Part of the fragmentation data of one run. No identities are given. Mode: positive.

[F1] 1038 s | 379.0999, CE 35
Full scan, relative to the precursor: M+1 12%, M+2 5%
- TALL: 333.122 / 361.118
- MEDIUM: 216.155 / 273.000 / 275.025 / 289.210 / 290.907 / 300.909 / 307.021 / 313.153 / 318.953 / 320.975 / 334.954
- SHORT: 181.152 / 246.805 / 269.253 / 285.310 / 349.083

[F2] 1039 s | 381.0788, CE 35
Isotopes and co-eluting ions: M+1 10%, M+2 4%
- TALL: 362.985
- MEDIUM: 130.072 / 201.038 / 219.087 / 319.172 / 337.090
- SHORT: 335.136 / 345.135

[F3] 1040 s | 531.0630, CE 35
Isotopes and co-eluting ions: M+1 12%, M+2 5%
- TALL: 396.981
- MEDIUM: 276.987 / 306.971 / 336.840 / 369.124

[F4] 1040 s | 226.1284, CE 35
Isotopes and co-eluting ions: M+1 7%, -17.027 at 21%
- TALL: 208.897
- MEDIUM: 162.852 / 208.226
- SHORT: 190.882

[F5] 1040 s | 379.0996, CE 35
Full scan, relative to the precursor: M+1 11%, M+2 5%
- TALL: 274.738 / 360.669 / 361.293
- MEDIUM: 182.036 / 235.058 / 243.155 / 247.098 / 276.016 / 277.043 / 281.220 / 289.127 / 291.096 / 317.281 / 319.042 / 333.039 / 342.911 / 364.065
- SHORT: 272.977

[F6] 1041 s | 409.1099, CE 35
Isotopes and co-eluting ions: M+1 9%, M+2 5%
- TALL: 363.106 / 391.086
- MEDIUM: 275.138 / 319.015 / 321.097
- SHORT: 247.087 / 261.111 / 273.062 / 288.849 / 349.093 / 389.281

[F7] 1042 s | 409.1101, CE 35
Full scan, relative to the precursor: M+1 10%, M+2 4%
- TALL: 391.048
- MEDIUM: 261.141 / 275.157 / 321.010 / 362.998
- SHORT: 246.744 / 290.940 / 304.161 / 305.180 / 319.198 / 337.038 / 365.273 / 373.294

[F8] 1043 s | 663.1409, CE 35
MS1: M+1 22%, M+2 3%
- TALL: 455.142
- SHORT: 437.114 / 603.003

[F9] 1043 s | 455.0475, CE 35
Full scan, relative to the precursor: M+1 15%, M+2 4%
- TALL: 437.009
- MEDIUM: 349.072 / 419.140
- SHORT: 351.164 / 393.143

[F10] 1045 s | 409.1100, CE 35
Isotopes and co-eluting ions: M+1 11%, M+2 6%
- TALL: 391.013
- MEDIUM: 260.852 / 304.693 / 320.993 / 346.918 / 362.955
- SHORT: 205.059 / 247.064 / 275.174 / 349.046 / 365.426

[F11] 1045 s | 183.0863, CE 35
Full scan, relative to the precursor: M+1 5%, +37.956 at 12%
- TALL: 141.884 / 147.015 / 165.006
- SHORT: 68.886 / 128.933

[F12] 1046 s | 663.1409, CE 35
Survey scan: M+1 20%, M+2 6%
- TALL: 455.178
- SHORT: 325.711 / 399.264 / 437.165 / 485.064 / 500.079 / 509.559 / 577.614 / 616.982

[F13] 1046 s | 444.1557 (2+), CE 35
- TALL: 397.691 / 398.328 / 415.292 / 425.171
- MEDIUM: 227.210 / 233.346 / 253.189 / 288.075 / 295.293 / 300.132 / 301.985 / 338.219 / 340.079 / 347.552 / 403.139 / 407.539 / 426.221

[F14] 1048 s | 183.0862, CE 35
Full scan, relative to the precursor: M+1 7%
- TALL: 141.834 / 147.029 / 165.022
- MEDIUM: 128.988

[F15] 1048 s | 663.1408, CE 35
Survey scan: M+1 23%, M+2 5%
- TALL: 455.153
- MEDIUM: 581.308
- SHORT: 198.810 / 516.455 / 529.035 / 618.094 / 643.964

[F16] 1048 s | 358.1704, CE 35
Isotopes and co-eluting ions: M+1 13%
- TALL: 294.990 / 296.350 / 339.659
- MEDIUM: 196.089 / 282.769 / 302.753 / 317.198
- SHORT: 219.170 / 228.868 / 245.268 / 258.993 / 286.182 / 288.859 / 291.237 / 311.005 / 342.166

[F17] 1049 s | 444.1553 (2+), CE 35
- TALL: 397.919 / 425.382
- MEDIUM: 161.192 / 243.470 / 294.384 / 296.033 / 302.017 / 326.025 / 327.458 / 348.237
- SHORT: 265.153

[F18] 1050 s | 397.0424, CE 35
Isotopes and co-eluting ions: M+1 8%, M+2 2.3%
- TALL: 248.999 / 261.048 / 262.978 / 280.955 / 306.919 / 335.180 / 351.132 / 378.998
- MEDIUM: 273.069 / 309.004
- SHORT: 289.057 / 360.987

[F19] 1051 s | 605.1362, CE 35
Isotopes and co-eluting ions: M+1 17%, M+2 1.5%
- TALL: 397.124
- SHORT: 471.187

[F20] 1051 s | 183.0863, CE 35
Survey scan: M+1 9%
- TALL: 141.911 / 147.008 / 165.025
- MEDIUM: 128.977
- SHORT: 110.940 / 160.045

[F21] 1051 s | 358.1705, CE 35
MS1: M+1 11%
- TALL: 196.128 / 295.003
- MEDIUM: 145.141 / 196.876 / 283.051 / 293.045 / 311.793 / 314.077 / 321.125 / 322.070 / 328.169
- SHORT: 190.080 / 296.135 / 303.349 / 306.104 / 314.968 / 316.817 / 334.101

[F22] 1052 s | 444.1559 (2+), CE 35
- TALL: 398.286 / 425.331
- MEDIUM: 267.327 / 283.275 / 286.083 / 290.534 / 355.122 / 379.514 / 380.878 / 383.112 / 397.326 / 415.655 / 426.761
- SHORT: 341.191

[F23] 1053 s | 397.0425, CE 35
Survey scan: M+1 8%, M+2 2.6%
- TALL: 249.055 / 261.042 / 263.002 / 280.965 / 306.913 / 335.095 / 351.023 / 379.135
- MEDIUM: 273.014 / 309.043
- SHORT: 289.085 / 290.906 / 360.928

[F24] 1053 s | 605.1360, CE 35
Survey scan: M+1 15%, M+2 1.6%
- TALL: 397.110
- MEDIUM: 471.293

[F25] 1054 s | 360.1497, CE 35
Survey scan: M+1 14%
- TALL: 324.964 / 342.764
- MEDIUM: 299.980 / 324.319
- SHORT: 163.030 / 212.105 / 245.092 / 256.261 / 276.865 / 295.153 / 312.085

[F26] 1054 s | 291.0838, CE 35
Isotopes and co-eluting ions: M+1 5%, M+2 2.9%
- TALL: 245.139 / 273.133
- MEDIUM: 175.159 / 200.943
- SHORT: 193.011 / 196.873 / 208.961 / 214.896 / 216.086 / 230.921 / 243.295 / 255.187 / 274.137

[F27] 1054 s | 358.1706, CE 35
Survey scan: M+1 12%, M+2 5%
- TALL: 295.042 / 296.306 / 339.366
- MEDIUM: 105.994 / 314.348
- SHORT: 132.065 / 174.930 / 192.233 / 209.267 / 231.034 / 286.282 / 329.012 / 334.320

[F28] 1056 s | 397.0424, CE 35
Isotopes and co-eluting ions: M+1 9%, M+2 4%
- TALL: 248.992 / 260.941 / 263.063 / 280.888 / 306.944 / 335.100 / 351.021 / 379.011
- MEDIUM: 272.980 / 289.114 / 308.915
- SHORT: 353.120 / 360.938

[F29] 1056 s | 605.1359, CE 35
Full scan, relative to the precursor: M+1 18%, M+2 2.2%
- TALL: 397.115

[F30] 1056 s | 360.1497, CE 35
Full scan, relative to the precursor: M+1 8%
- TALL: 271.736 / 342.897
- MEDIUM: 307.064 / 314.055 / 325.221
- SHORT: 132.821 / 205.229 / 222.012 / 227.945 / 270.255 / 295.147 / 300.210 / 301.981 / 308.297 / 332.262

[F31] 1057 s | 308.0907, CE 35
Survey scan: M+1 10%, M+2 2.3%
- TALL: 178.940
- MEDIUM: 161.996 / 233.021
- SHORT: 290.144

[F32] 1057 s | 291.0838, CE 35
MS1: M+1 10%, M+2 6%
- TALL: 273.089
- MEDIUM: 200.973 / 202.926 / 230.932 / 245.052
- SHORT: 157.966 / 192.225 / 214.887 / 216.229 / 226.902 / 235.239 / 248.845

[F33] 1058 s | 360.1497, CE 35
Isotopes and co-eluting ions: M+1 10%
- TALL: 324.906 / 342.706
- MEDIUM: 288.913
- SHORT: 198.099 / 229.224 / 256.092 / 292.748 / 306.911

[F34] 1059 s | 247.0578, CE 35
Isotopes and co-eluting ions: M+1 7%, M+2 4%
- TALL: 228.139 / 229.042
- MEDIUM: 172.990 / 201.028
- SHORT: 204.062

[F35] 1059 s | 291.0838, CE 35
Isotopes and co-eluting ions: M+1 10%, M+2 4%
- TALL: 245.127 / 273.055
- MEDIUM: 174.978 / 184.924 / 193.006 / 210.128 / 229.163 / 230.964 / 271.995
- SHORT: 173.197 / 204.037 / 205.244 / 225.036 / 235.162 / 247.270 / 253.989 / 259.232 / 282.098

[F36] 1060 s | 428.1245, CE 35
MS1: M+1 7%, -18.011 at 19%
- TALL: 135.972 / 324.071 / 340.010 / 409.429
- MEDIUM: 269.027 / 299.172 / 381.664 / 384.259
- SHORT: 148.003 / 173.091 / 203.011 / 301.363 / 314.871 / 325.118 / 379.019 / 391.653 / 392.403 / 407.999

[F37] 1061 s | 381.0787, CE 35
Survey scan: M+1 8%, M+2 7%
- TALL: 200.978 / 219.052 / 363.136
- MEDIUM: 129.997 / 247.065 / 290.989 / 319.095 / 337.200 / 345.032
- SHORT: 275.257 / 278.871 / 314.071 / 316.164 / 320.950 / 335.140 / 339.306

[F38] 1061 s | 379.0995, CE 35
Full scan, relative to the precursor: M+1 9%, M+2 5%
- TALL: 333.208 / 361.082
- MEDIUM: 180.916 / 231.143 / 242.975 / 276.977 / 299.062 / 307.343 / 316.847 / 318.864 / 335.300 / 359.431 / 369.230
- SHORT: 249.238 / 255.222 / 261.208 / 318.181 / 332.115

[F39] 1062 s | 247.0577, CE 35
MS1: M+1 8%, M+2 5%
- TALL: 228.138 / 229.087
- MEDIUM: 147.966 / 151.077 / 184.871 / 200.951
- SHORT: 128.969 / 145.036 / 157.096 / 157.888 / 170.011 / 173.025 / 175.128 / 176.157 / 187.024 / 189.065 / 202.141 / 205.823

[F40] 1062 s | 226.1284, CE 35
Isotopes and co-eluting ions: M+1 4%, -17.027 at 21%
- TALL: 162.840 / 190.833
- MEDIUM: 180.012
- SHORT: 144.946 / 173.128 / 184.848 / 198.052 / 205.204

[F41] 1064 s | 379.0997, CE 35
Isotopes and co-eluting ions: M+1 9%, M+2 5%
- TALL: 181.021 / 243.084 / 277.035 / 291.121 / 297.735 / 332.253 / 333.184 / 335.414 / 347.161 / 355.947 / 361.144
- MEDIUM: 128.851 / 130.108 / 203.019 / 216.228 / 255.005 / 300.973 / 318.853

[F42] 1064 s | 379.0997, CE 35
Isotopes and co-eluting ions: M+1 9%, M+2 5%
- TALL: 130.061 / 201.050 / 219.012 / 319.052 / 345.135 / 363.156
- MEDIUM: 316.271 / 321.228 / 337.137
- SHORT: 247.110 / 291.050 / 293.171 / 320.117 / 335.350 / 347.854

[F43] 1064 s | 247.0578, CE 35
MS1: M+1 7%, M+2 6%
- TALL: 201.019 / 228.262 / 229.075
- MEDIUM: 172.966 / 211.189 / 215.172
- SHORT: 128.977 / 145.187 / 147.960 / 176.913 / 186.131 / 218.907

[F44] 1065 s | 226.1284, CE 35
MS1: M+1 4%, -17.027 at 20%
- TALL: 162.971 / 190.845
- MEDIUM: 180.000 / 209.819
- SHORT: 205.012

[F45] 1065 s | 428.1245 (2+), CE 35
- TALL: 324.031 / 340.004 / 409.474 / 646.773
- MEDIUM: 135.925 / 299.152 / 332.164
- SHORT: 163.124 / 209.076 / 253.291 / 254.136 / 322.069 / 329.332 / 348.173 / 384.047 / 397.026 / 410.078 / 439.258

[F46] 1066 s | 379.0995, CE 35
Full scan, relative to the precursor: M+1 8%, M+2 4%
- TALL: 180.925 / 182.063 / 231.045 / 277.011 / 290.167 / 301.151 / 314.195 / 317.121 / 333.179 / 335.162 / 337.220 / 348.760 / 361.255
- MEDIUM: 199.091 / 273.190 / 304.200 / 307.297 / 369.720

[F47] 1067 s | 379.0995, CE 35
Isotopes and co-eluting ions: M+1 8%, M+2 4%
- TALL: 129.980 / 200.927 / 219.014 / 345.015 / 362.970
- MEDIUM: 291.055 / 319.042 / 320.758
- SHORT: 198.123 / 247.126 / 334.103 / 334.993

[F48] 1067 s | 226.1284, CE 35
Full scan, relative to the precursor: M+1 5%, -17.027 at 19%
- TALL: 209.016
- MEDIUM: 162.926
- SHORT: 190.891

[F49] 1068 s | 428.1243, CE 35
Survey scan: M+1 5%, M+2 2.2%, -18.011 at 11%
- TALL: 136.082 / 324.063 / 340.057 / 409.432
- MEDIUM: 299.095 / 303.323 / 348.206 / 381.412
- SHORT: 144.886 / 177.137 / 201.110 / 268.715 / 278.998 / 301.373 / 352.093 / 365.282 / 368.103 / 391.414

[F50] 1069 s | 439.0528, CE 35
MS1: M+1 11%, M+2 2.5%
- TALL: 359.102 / 379.189
- MEDIUM: 217.045 / 228.936 / 263.023 / 271.011 / 287.116 / 291.086 / 303.060 / 313.051 / 323.082 / 347.055 / 375.109 / 378.333 / 392.276 / 393.053 / 402.971 / 421.183

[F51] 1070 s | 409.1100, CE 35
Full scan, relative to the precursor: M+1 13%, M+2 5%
- TALL: 261.002 / 363.123 / 391.080
- MEDIUM: 247.050 / 321.053 / 373.116
- SHORT: 203.070 / 267.290 / 267.927 / 274.975 / 304.353 / 318.859 / 327.228 / 329.188 / 347.299

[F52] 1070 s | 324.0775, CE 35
- TALL: 268.139
- SHORT: 162.819

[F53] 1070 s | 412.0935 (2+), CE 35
- TALL: 324.100 / 352.226 / 393.468 / 438.944
- MEDIUM: 159.146 / 176.906 / 197.184 / 295.397 / 299.187 / 307.884 / 316.136 / 366.505 / 383.604 / 614.822 / 646.428 / 647.149
- SHORT: 156.919 / 310.639

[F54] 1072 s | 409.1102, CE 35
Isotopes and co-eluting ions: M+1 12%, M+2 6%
- TALL: 363.037 / 391.150
- MEDIUM: 247.184 / 261.155 / 263.025 / 320.955 / 345.012 / 347.071 / 364.369 / 373.213 / 381.174
- SHORT: 129.945 / 132.891 / 173.091 / 254.946 / 257.212 / 293.164 / 353.059

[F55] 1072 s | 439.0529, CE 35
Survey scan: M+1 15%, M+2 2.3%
- TALL: 359.074 / 379.118
- MEDIUM: 216.897 / 263.026 / 291.021 / 302.932 / 313.064 / 323.051 / 331.095 / 347.038 / 393.121 / 420.991
- SHORT: 229.016 / 252.965 / 287.158 / 375.055 / 378.144 / 392.082

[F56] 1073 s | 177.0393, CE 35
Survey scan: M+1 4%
- TALL: 140.899
- SHORT: 128.924 / 158.870

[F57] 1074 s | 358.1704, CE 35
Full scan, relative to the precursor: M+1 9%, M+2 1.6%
- TALL: 295.046
- MEDIUM: 258.735 / 296.355
- SHORT: 102.021 / 106.015 / 229.054 / 249.201 / 270.037 / 329.940 / 341.186

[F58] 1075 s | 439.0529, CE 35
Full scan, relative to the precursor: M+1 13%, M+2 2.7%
- TALL: 359.011 / 379.127
- MEDIUM: 217.000 / 262.903 / 290.968 / 303.131 / 313.069 / 323.156 / 331.110 / 333.069 / 378.230 / 392.996 / 420.910
- SHORT: 228.907 / 347.086 / 377.121 / 390.983 / 391.916

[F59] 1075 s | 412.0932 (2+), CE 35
- TALL: 324.037 / 352.092 / 393.453 / 439.190
- MEDIUM: 177.118 / 308.129 / 351.454 / 394.239 / 646.974
- SHORT: 157.115 / 158.895 / 286.616 / 316.181 / 353.312 / 365.025 / 614.158 / 614.826 / 646.260

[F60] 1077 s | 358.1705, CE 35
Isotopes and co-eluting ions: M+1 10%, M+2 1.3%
- TALL: 258.792 / 294.879
- MEDIUM: 322.220
- SHORT: 241.280 / 313.323

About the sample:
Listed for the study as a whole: Petroselinum crispum, blank sample
Mass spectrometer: LTQ-FT (Thermo Fisher Scientific)
This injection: tissue: shoot; cultivar: Paramount; treatment: cultivation shelf grown; organism: Petroselinum crispum
Title: LC-MS analysis of parsley
Repository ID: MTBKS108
